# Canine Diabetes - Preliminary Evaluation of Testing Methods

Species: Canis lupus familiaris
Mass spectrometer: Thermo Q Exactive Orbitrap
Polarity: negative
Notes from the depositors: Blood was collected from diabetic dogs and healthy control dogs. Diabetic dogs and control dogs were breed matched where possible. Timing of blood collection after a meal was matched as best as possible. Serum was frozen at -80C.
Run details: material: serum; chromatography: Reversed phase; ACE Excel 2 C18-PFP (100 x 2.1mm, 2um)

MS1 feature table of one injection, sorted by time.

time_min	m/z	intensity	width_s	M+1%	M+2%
1.37	111.0199	3.6e5	4	-	-
1.37	144.0302	3.5e5	5	5	-
1.37	245.0777	2.7e5	4	-	-
1.37	89.0746	8.6e4	6	-	-
1.37	169.0177	8.5e4	7	-	-
1.37	92.0251	4.5e4	36	-	-
1.37	173.0202	3.7e4	2	-	-
1.37	335.1086	3.5e4	3	-	-
1.39	281.0544	3.9e5	4	9	29
1.39	133.0507	3.8e5	7	5	-
1.39	335.0734	1.7e5	4	14	-
1.39	88.8997	1.2e5	5	-	-
1.39	102.0195	4.4e4	19	-	-
1.40	278.0015	2.2e5	4	-	-
1.40	89.0765	8.5e4	14	-	-
1.40	321.9912	6.6e4	4	-	-
1.40	275.0521	5.1e4	5	-	-
1.40	310.8816	5.0e4	10	-	-
1.40	197.0221	4.3e4	19	-	-
1.40	112.0404	4.2e4	14	-	-
1.40	175.0723	4.0e4	4	-	-
1.40	206.0023	3.9e4	4	-	-
1.41	164.0387	1.8e5	9	-	-
1.41	293.9740	8.2e4	4	-	-
1.41	210.9723	7.9e4	6	-	-
1.41	94.9246	7.3e4	34	-	-
1.41	260.0208	6.7e4	4	-	-
1.41	97.0039	5.1e4	14	-	-
1.41	268.9526	4.9e4	30	-	-
1.41	284.0187	4.8e4	4	-	-
1.41	266.9449	4.4e4	7	-	-
1.41	116.0352	4.2e4	8	-	-
1.41	313.8801	4.0e4	10	-	-
1.41	345.9889	3.5e4	3	-	-
1.41	215.0672	3.5e4	3	-	-
1.41	131.9986	3.5e4	4	-	-
1.41	288.9498	3.5e4	5	-	-
1.43	178.8840	9.7e4	131	-	-
1.43	195.0332	6.9e4	3	-	-
1.43	131.0462	3.9e4	3	-	-
1.43	160.0250	3.5e4	6	-	-
1.44	311.0497	1.9e5	4	15	-
1.44	355.0395	1.0e5	4	-	-
1.44	153.0304	1.0e5	4	-	-
1.44	341.0284	9.5e4	4	-	-
1.44	301.0208	6.8e4	4	-	-
1.44	305.0626	5.2e4	3	-	-
1.44	208.9467	4.2e4	21	-	-
1.44	117.0557	3.8e4	27	-	-
1.46	223.0758	6.9e4	4	-	-
1.46	373.0199	5.4e4	4	-	-
1.46	241.0467	4.4e4	3	-	-
1.47	134.0472	5.8e4	3	-	-
1.47	204.0875	4.8e4	4	-	-
1.47	352.9307	3.7e4	14	-	-
1.47	203.9831	3.7e4	10	-	-
1.48	224.9626	5.0e4	31	-	-
1.48	330.9232	3.4e4	16	-	-
1.49	195.8109	7.6e4	6	-	-
1.49	255.8222	7.0e4	6	-	-
1.49	166.9244	5.9e4	30	-	-
1.51	146.9386	1.6e5	56	-	-
1.51	257.8193	7.2e4	6	-	-
1.51	199.8049	5.1e4	6	-	-
1.51	136.9323	4.5e4	19	-	-
1.52	197.8080	9.0e4	6	-	-
1.52	185.0567	8.0e4	5	-	-
1.52	284.9176	6.3e4	17	-	-
1.52	202.9694	5.2e4	62	-	-
1.54	298.9168	2.5e5	20	-	-
1.54	135.0122	2.4e5	4	9	-
1.54	236.0597	4.4e4	11	-	-
1.56	304.9141	3.6e4	22	-	-
1.58	242.9434	1.6e5	22	-	-
1.58	206.9726	3.8e4	30	-	-
1.58	230.9557	3.6e4	6	-	-
1.58	154.9742	3.4e4	12	-	-
1.58	217.0827	3.4e4	4	-	-
1.59	386.0816	4.2e5	4	14	-
1.59	301.0678	3.9e5	5	14	-
1.59	133.0507	3.6e5	5	-	-
1.59	591.1902	3.4e5	3	32	9
1.59	390.0788	2.6e5	4	-	-
1.59	408.0890	2.5e5	4	13	-
1.59	300.0836	2.4e5	5	11	-
1.59	334.0891	2.4e5	3	-	-
1.59	340.0758	2.1e5	4	11	-
1.59	430.0712	2.1e5	5	11	-
1.59	440.1424	1.8e5	3	-	-
1.59	316.0787	1.8e5	4	-	-
1.59	347.0729	1.3e5	5	21	-
1.59	335.0834	1.1e5	3	-	-
1.59	416.0615	1.1e5	4	-	-
1.59	581.1607	9.8e4	3	-	-
1.59	132.8679	9.4e4	46	-	-
1.59	256.0937	8.7e4	4	-	-
1.59	545.1851	8.5e4	3	-	-
1.59	202.0721	7.8e4	3	-	-
1.59	270.0733	7.1e4	4	-	-
1.59	406.1468	7.0e4	3	-	-
1.59	191.0198	6.8e4	5	-	-
1.59	178.9774	6.6e4	30	-	-
1.59	376.0524	6.2e4	5	-	-
1.59	360.0683	5.7e4	5	-	-
1.59	356.0502	5.5e4	4	-	-
1.59	158.9786	5.4e4	33	-	-
1.59	175.9593	5.3e4	32	-	-
1.59	329.0625	5.0e4	5	-	-
1.59	140.0462	4.9e4	4	-	-
1.59	373.0998	4.8e4	4	-	-
1.59	408.0635	4.7e4	3	-	-
1.59	372.0133	4.7e4	5	-	-
1.59	248.0770	4.6e4	4	-	-
1.59	412.0609	4.4e4	3	-	-
1.59	399.0342	4.4e4	5	-	-
1.59	458.0665	4.4e4	3	-	-
1.59	418.0187	4.3e4	3	-	-
1.59	178.9490	4.2e4	17	-	-
1.59	302.1001	4.1e4	4	-	-
1.59	406.0731	4.0e4	3	-	-
1.59	536.0317	3.9e4	4	-	-
1.59	448.0524	3.7e4	4	-	-
1.59	136.8627	3.5e4	6	-	-
1.60	167.0461	3.6e5	5	6	-
1.60	139.0512	2.6e5	4	-	-
1.60	402.1153	1.5e5	4	-	-
1.60	89.0109	1.4e5	6	-	-
1.60	235.0336	1.1e5	5	-	-
1.60	121.0407	1.1e5	5	-	-
1.60	257.0417	6.7e4	5	-	-
1.60	279.0231	6.5e4	5	-	-
1.60	80.0500	6.4e4	5	-	-
1.60	173.0566	4.9e4	5	-	-
1.60	238.0489	4.6e4	4	-	-
1.60	324.0684	4.4e4	3	-	-
1.60	378.0781	4.1e4	4	-	-
1.60	165.0306	3.9e4	4	-	-
1.62	242.0782	3.3e5	5	11	-
1.62	288.0837	3.0e5	5	14	-
1.62	144.0778	1.7e5	4	-	-
1.62	208.0284	6.6e4	4	-	-
1.62	278.0544	4.4e4	3	-	-
1.62	234.0729	3.7e4	3	-	-
1.63	219.9921	2.5e5	4	-	-
1.63	176.0021	7.3e4	4	-	-
1.63	217.9762	5.1e4	4	-	-
1.63	94.0292	4.0e4	3	-	-
1.64	197.0067	9.0e4	6	-	-
1.64	240.9965	4.5e4	5	-	-
1.64	85.0290	4.5e4	5	-	-
1.64	258.9776	4.1e4	4	-	-
1.66	160.8420	3.5e5	10	-	-
1.66	162.8391	3.2e5	11	-	-
1.66	164.8360	9.8e4	12	-	-
1.66	88.8990	7.2e4	8	-	-
1.66	92.9744	4.5e4	88	-	-
1.67	89.0753	1.1e5	4	-	-
1.68	116.0353	4.8e5	5	-	-
1.68	89.0096	2.1e5	25	-	-
1.68	115.0036	7.1e4	12	-	-
1.69	267.1096	6.3e4	5	-	-
1.71	139.0071	2.7e5	12	3	-
1.71	314.8971	1.6e5	20	-	-
1.71	197.8079	1.4e5	9	-	-
1.71	226.9179	1.3e5	28	-	-
1.71	195.8109	1.2e5	9	-	-
1.71	255.8220	1.1e5	9	-	-
1.71	199.8050	7.6e4	9	-	-
1.71	426.8749	3.5e4	12	-	-
1.72	320.9144	8.8e4	15	-	-
1.72	290.0880	4.2e4	5	-	-
1.72	240.8746	3.6e4	16	-	-
1.73	164.9474	2.5e5	25	-	-
1.73	118.9420	2.4e5	21	-	-
1.73	270.9073	9.1e4	21	-	-
1.73	248.8997	3.5e4	11	-	-
1.73	210.9136	3.4e4	26	-	-
1.75	216.9094	1.3e5	16	-	-
1.75	257.8190	8.7e4	9	-	-
1.75	186.9296	7.0e4	11	-	-
1.75	180.9124	6.4e4	9	-	-
1.75	154.9188	6.2e4	17	-	-
1.75	196.8849	5.9e4	23	-	-
1.75	236.9321	5.9e4	16	-	-
1.75	228.0490	3.7e4	5	-	-
1.75	74.0242	3.5e4	6	-	-
1.75	259.8161	3.4e4	8	-	-
1.76	194.9274	1.8e5	16	-	-
1.77	214.9502	7.7e4	20	-	-
1.77	186.9554	6.1e4	23	-	-
1.77	330.8698	3.4e4	10	-	-
1.79	83.0246	2.4e5	7	-	-
1.79	98.9556	2.0e5	24	-	-
1.79	243.0638	7.8e4	4	-	-
1.79	325.9804	5.0e4	4	-	-
1.79	98.9642	4.9e4	18	-	-
1.79	251.0772	4.2e4	3	-	-
1.79	97.9592	3.9e4	17	-	-
1.80	240.0125	4.4e5	6	9	3
1.80	257.0778	2.8e5	4	-	-
1.80	256.0938	2.7e5	5	10	-
1.80	257.9932	2.4e5	6	5	-
1.80	247.9841	1.9e5	6	-	-
1.80	185.9939	1.9e5	6	-	-
1.80	288.8768	1.6e5	4	-	-
1.80	126.0198	1.3e5	5	-	-
1.80	147.0298	1.2e5	5	-	-
1.80	290.8741	1.2e5	5	-	-
1.80	301.9828	1.2e5	6	-	-
1.80	150.0170	1.1e5	6	-	-
1.80	164.0119	9.6e4	5	-	-
1.80	226.0120	8.5e4	4	-	-
1.80	129.0324	8.0e4	5	-	-
1.80	87.0450	7.6e4	4	-	-
1.80	187.9908	7.4e4	5	-	-
1.80	346.0890	6.9e4	5	-	-
1.80	341.0300	6.9e4	3	-	-
1.80	309.9548	4.7e4	5	-	-
1.80	271.9499	3.9e4	5	-	-
1.80	292.8711	3.7e4	6	-	-
1.80	144.0301	3.5e4	5	-	-
1.80	199.0724	3.4e4	3	-	-
1.81	335.0493	4.9e5	4	13	-
1.81	278.9982	4.2e5	4	8	-
1.81	166.0134	3.5e5	4	-	-
1.81	279.0597	2.5e5	4	-	-
1.81	206.0491	2.5e5	5	-	-
1.81	165.0054	1.5e5	4	-	-
1.81	286.9701	1.4e5	5	-	-
1.81	168.0178	1.3e5	5	-	-
1.81	235.0085	1.2e5	5	18	-
1.81	318.0453	1.2e5	3	-	-
1.81	172.0252	9.3e4	5	-	-
1.81	345.9725	9.2e4	5	-	-
1.81	384.9589	7.9e4	4	-	-
1.81	296.0633	7.2e4	3	-	-
1.81	264.0101	6.2e4	6	-	-
1.81	227.9600	5.7e4	4	-	-
1.81	189.0029	5.5e4	4	-	-
1.81	224.9797	5.5e4	5	-	-
1.81	296.9788	5.3e4	4	-	-
1.81	266.9448	5.0e4	10	-	-
1.81	229.0214	4.8e4	4	-	-
1.81	303.0217	4.7e4	4	-	-
1.82	331.1257	2.1e5	4	17	-
1.82	285.0112	1.4e5	4	17	-
1.82	259.0935	1.1e5	4	-	-
1.84	238.0599	2.9e5	4	7	28
1.84	300.0506	2.7e5	4	-	-
1.84	176.0564	2.6e5	4	-	-
1.84	222.9356	1.3e5	32	-	-
1.84	220.0462	1.0e5	3	-	-
1.84	166.0276	7.7e4	4	-	-
1.84	242.0281	7.7e4	5	-	-
1.84	231.9781	6.0e4	29	-	-
1.84	228.0182	4.9e4	5	-	-
1.84	178.9656	4.9e4	7	-	-
1.84	260.9695	4.1e4	5	-	-
1.85	298.9168	3.1e5	30	13	9
1.85	198.0384	2.1e5	5	-	-
1.85	248.0887	1.7e5	4	-	-
1.85	159.0298	9.2e4	9	-	-
1.85	260.0089	6.7e4	6	-	-
1.85	250.0009	5.4e4	4	-	-
1.86	203.9970	1.8e5	4	-	-
1.86	188.0021	3.7e4	4	-	-
1.88	114.0561	8.1e4	6	-	-
1.88	198.0771	7.8e4	5	-	-
1.89	302.9969	1.9e5	5	20	-
1.89	288.9872	5.4e4	5	-	-
1.89	112.0404	4.1e4	6	-	-
1.89	173.0090	4.0e4	5	-	-
1.90	197.0397	2.8e5	5	-	-
1.90	111.0087	1.5e5	5	-	-
1.90	166.0509	6.7e4	4	-	-
1.90	310.9689	5.6e4	5	-	-
1.90	259.0069	3.9e4	5	-	-
1.90	213.0015	3.4e4	5	-	-
1.92	145.0618	8.4e4	4	-	-
1.92	268.9526	4.7e4	25	-	-
1.92	180.8997	4.5e4	28	-	-
1.94	89.0752	1.2e5	9	-	-
1.94	218.9944	3.5e4	3	-	-
1.95	304.9139	3.9e4	15	-	-
1.97	116.0352	6.3e4	6	-	-
1.97	181.0254	5.0e4	4	-	-
1.97	247.0571	4.6e4	10	-	-
1.98	183.0409	1.5e5	4	-	-
1.98	139.0511	1.0e5	5	-	-
1.98	88.8989	8.5e4	9	-	-
1.98	173.0454	7.3e4	6	-	-
1.98	227.0310	4.7e4	3	-	-
1.99	221.0543	1.0e5	5	-	-
1.99	265.0440	4.7e4	4	-	-
1.99	283.0251	4.3e4	3	-	-
1.99	278.9395	3.9e4	3	-	-
1.99	197.0567	3.7e4	3	-	-
2.01	181.0367	4.2e5	4	6	-
2.01	147.0299	1.5e5	5	-	-
2.01	203.0186	1.3e5	5	-	-
2.01	137.0469	1.1e5	5	-	-
2.01	186.9924	9.4e4	5	-	-
2.01	136.0283	8.8e4	4	-	-
2.01	271.0317	8.7e4	4	-	-
2.01	171.0080	7.5e4	5	-	-
2.01	125.0218	6.7e4	5	-	-
2.01	271.0064	4.1e4	4	-	-
2.02	79.9564	1.0e5	5	-	-
2.02	278.9799	9.5e4	31	-	-
2.02	141.0109	9.1e4	15	-	-
2.02	121.0296	4.9e4	59	-	-
2.02	258.9560	3.7e4	10	-	-
2.03	141.0028	4.8e5	15	4	6
2.03	206.9943	1.8e5	14	-	-
2.03	115.0037	1.7e5	6	-	-
2.03	255.8220	8.2e4	17	-	-
2.03	178.9994	6.2e4	15	-	-
2.03	158.9934	4.5e4	4	-	-
2.05	268.9649	7.9e4	14	-	-
2.05	176.9617	6.0e4	23	-	-
2.05	173.0818	5.6e4	3	-	-
2.05	73.0289	4.0e4	6	-	-
2.05	111.9470	3.6e4	13	-	-
2.06	136.9914	3.4e4	14	-	-
2.07	250.9842	2.7e5	14	-	-
2.07	129.0194	1.4e5	6	-	-
2.07	138.9647	6.7e4	17	-	-
2.07	195.8109	6.6e4	6	-	-
2.07	196.9657	5.4e4	16	-	-
2.07	199.8050	4.4e4	6	-	-
2.09	356.9442	6.8e4	14	-	-
2.09	88.9011	6.8e4	21	-	-
2.09	362.9612	4.2e4	9	-	-
2.09	136.9323	3.3e4	18	-	-
2.10	374.9124	5.0e4	14	-	-
2.10	367.1258	3.6e4	7	-	-
2.11	147.0299	1.6e5	5	-	-
2.11	215.0174	1.5e5	4	-	-
2.11	276.9876	6.8e4	4	-	-
2.11	206.0492	6.7e4	4	-	-
2.11	202.9649	6.0e4	3	-	-
2.11	160.9987	5.9e4	4	-	-
2.11	298.0795	4.2e4	6	-	-
2.11	229.0690	4.2e4	3	-	-
2.11	239.0148	3.8e4	4	-	-
2.13	140.0106	4.2e5	14	-	-
2.13	232.9977	2.3e5	5	4	-
2.13	100.9879	1.8e5	80	-	-
2.13	193.0097	4.6e4	5	-	-
2.13	162.9884	4.3e4	96	-	-
2.13	300.9852	4.3e4	5	-	-
2.14	88.9655	2.0e5	33	-	-
2.14	360.1409	1.4e5	3	-	-
2.14	182.9968	6.0e4	15	-	-
2.14	248.9604	4.7e4	17	-	-
2.15	375.0678	3.8e5	4	21	-
2.15	330.0942	3.6e5	5	14	-
2.15	285.0728	3.2e5	4	10	-
2.15	370.0865	3.2e5	3	18	-
2.15	559.2003	2.8e5	3	-	-
2.15	374.0839	2.4e5	4	10	-
2.15	414.0765	1.7e5	3	11	-
2.15	354.0608	1.5e5	5	-	-
2.15	284.0886	1.4e5	4	-	-
2.15	300.0836	1.1e5	4	-	-
2.15	318.0942	1.0e5	4	-	-
2.15	331.0781	8.3e4	5	-	-
2.15	549.1715	8.2e4	3	-	-
2.15	205.0353	6.5e4	5	-	-
2.15	442.1136	5.9e4	3	-	-
2.15	344.0732	5.1e4	5	-	-
2.15	432.0572	4.3e4	4	-	-
2.15	324.0806	4.1e4	3	-	-
2.15	124.0515	3.9e4	4	-	-
2.15	360.0580	3.8e4	4	-	-
2.15	442.0720	3.8e4	3	-	-
2.15	123.0560	3.5e4	3	-	-
2.16	166.9243	5.5e4	28	-	-
2.16	164.9568	4.9e4	28	-	-
2.16	319.0889	4.8e4	4	-	-
2.16	400.0672	3.8e4	3	-	-
2.18	206.9727	3.5e4	11	-	-
2.19	188.0564	3.0e5	5	10	-
2.19	216.0987	6.6e4	5	-	-
2.19	362.0838	5.5e4	6	-	-
2.21	272.0887	3.8e5	5	13	-
2.21	133.0507	1.7e5	4	-	-
2.21	276.0173	1.4e5	5	-	-
2.21	226.0833	1.1e5	5	-	-
2.21	174.0771	1.1e5	5	-	-
2.21	262.0598	9.8e4	4	-	-
2.21	222.9910	6.1e4	15	-	-
2.21	362.0582	4.7e4	3	-	-
2.21	97.0039	4.3e4	10	-	-
2.21	288.9496	3.7e4	5	-	-
2.21	328.0324	3.6e4	5	-	-
2.21	285.0508	3.5e4	3	-	-
2.22	222.0440	4.5e5	5	11	-
2.22	312.0393	1.8e5	5	10	-
2.22	145.0367	1.8e5	4	-	-
